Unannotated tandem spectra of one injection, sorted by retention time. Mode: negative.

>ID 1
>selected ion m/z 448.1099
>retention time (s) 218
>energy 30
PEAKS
> 61.987: 999

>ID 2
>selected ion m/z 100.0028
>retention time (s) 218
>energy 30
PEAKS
> 72.992: 999

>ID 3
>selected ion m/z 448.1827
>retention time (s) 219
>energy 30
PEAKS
> 61.987: 999

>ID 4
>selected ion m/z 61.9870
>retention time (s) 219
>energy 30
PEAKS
> 61.987: 999

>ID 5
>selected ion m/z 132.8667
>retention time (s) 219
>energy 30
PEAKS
> 71.013: 13
> 74.958: 7
> 115.002: 16
> 132.867: 999

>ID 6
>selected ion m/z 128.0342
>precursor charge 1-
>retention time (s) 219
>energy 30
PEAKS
> 62.947: 11
> 87.993: 11
> 92.898: 10
> 128.034: 999

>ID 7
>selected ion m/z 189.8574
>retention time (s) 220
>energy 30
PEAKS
> 61.987: 198
> 117.914: 76
> 143.864: 999
> 161.875: 470
> 189.858: 147

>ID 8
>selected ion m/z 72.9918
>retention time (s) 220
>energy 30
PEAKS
> 72.992: 999

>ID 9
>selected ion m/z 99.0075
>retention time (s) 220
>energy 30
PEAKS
> 54.063: 66
> 71.013: 999
> 72.987: 62
> 99.008: 136

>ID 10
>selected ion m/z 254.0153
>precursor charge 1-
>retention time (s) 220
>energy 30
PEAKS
> 61.987: 999

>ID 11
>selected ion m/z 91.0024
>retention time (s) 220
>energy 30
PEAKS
> 54.146: 999
> 68.161: 885
> 85.761: 930

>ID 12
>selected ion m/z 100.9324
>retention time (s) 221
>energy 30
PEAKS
> 59.012: 14
> 60.916: 15
> 73.028: 21
> 73.995: 27
> 100.932: 999

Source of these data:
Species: Arabidopsis thaliana
Acquired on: Thermo Q Exactive HF hybrid Orbitrap
Method: HILIC amide, negative mode
Material: plant tissue
Data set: Arabidopsis Nit1 knockout metabolomics
Accession: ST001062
